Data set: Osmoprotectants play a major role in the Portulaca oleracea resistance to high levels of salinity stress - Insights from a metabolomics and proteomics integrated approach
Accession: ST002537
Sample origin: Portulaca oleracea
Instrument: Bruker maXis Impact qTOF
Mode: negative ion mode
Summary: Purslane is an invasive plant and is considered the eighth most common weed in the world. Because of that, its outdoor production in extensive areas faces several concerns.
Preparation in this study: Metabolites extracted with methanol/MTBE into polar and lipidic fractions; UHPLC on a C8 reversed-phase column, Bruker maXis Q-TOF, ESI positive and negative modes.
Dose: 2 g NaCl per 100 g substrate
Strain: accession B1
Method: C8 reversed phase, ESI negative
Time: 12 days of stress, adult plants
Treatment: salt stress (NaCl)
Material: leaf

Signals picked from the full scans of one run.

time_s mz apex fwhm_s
512 399.2 1.0e3 3
514 385.1 9.5e2 4
515 500.6 2.1e3 4
516 501.1 8.8e2 3
516 449.2 2.2e3 3
517 363.1 1.6e3 4
517 596.7 1.3e3 4
518 597.2 8.3e2 4
519 401.2 4.7e3 4
522 840.2 5.3e3 4
523 591.2 8.1e2 4
524 361.1 8.1e2 3
526 582.2 9.5e2 3
526 870.2 2.5e3 2
526 581.7 1.2e3 4
528 870.2 3.0e3 2
528 405.2 1.1e3 4
531 799.3 2.9e3 3
531 399.2 8.0e4 4
531 467.2 2.0e3 4
533 373.2 6.7e2 6
536 521.2 1.9e3 4
538 603.7 9.8e2 4
538 356.2 9.7e2 3
538 604.2 7.6e2 2
539 377.1 1.1e3 4
540 502.3 7.2e2 3
542 193.1 1.5e3 4
543 309.1 9.6e2 4
543 373.2 1.1e3 3
545 430.2 6.5e2 3
546 309.1 7.3e2 4
546 429.2 2.1e3 4
546 589.2 1.3e3 3
547 588.7 1.9e3 4
547 309.1 7.3e2 4
550 354.2 8.9e3 4
551 373.1 2.4e3 4
567 577.2 1.2e3 5
574 431.2 4.8e3 4
578 187.1 9.0e2 4
578 729.3 5.0e2 2
590 221.1 6.8e2 4
591 459.3 1.2e3 4
595 340.2 1.1e3 3
595 469.2 8.5e2 2
600 339.2 7.9e2 4
601 338.2 4.5e3 5
618 561.2 1.7e3 5
635 486.3 8.3e3 4
658 175.0 6.9e2 6
659 235.9 6.6e2 4
660 575.2 3.6e3 5
661 116.9 8.2e2 6
669 235.9 6.7e2 2
670 441.3 6.4e2 4
676 575.2 1.2e3 5
677 357.2 1.3e3 5
677 315.2 7.4e2 3
681 175.0 6.0e2 3
682 235.9 8.4e2 16
685 325.2 6.4e2 2
688 338.2 1.1e3 5
691 175.0 6.4e2 5
696 242.2 3.0e3 5
698 235.9 7.0e2 6
699 175.0 7.2e2 2
708 175.0 6.3e2 3
713 190.9 6.1e2 4
717 190.9 6.6e2 4
726 235.9 9.7e2 26
730 175.0 6.8e2 8
735 190.9 8.0e2 6
737 235.9 7.3e2 19
737 311.2 7.0e2 4
740 297.2 1.7e3 27
742 441.2 7.6e2 3
745 175.0 5.0e2 3
746 190.9 6.7e2 13
752 175.0 6.1e2 2
752 146.9 6.2e2 4
763 175.0 7.3e2 4
766 235.9 6.8e2 6
768 190.9 8.7e2 13
768 175.0 5.8e2 4
771 339.2 8.5e2 14
772 235.9 5.8e2 2
773 297.2 7.4e2 20
779 175.0 5.8e2 4
783 175.0 6.7e2 2
785 190.9 6.7e2 11
794 249.2 7.0e2 2
795 421.1 8.7e2 5
795 321.1 3.6e4 4
795 389.1 2.5e3 5
795 277.1 6.7e3 4
797 278.1 1.2e3 5
798 297.2 5.8e2 4
800 99.9 5.9e2 6
801 190.9 7.2e2 6
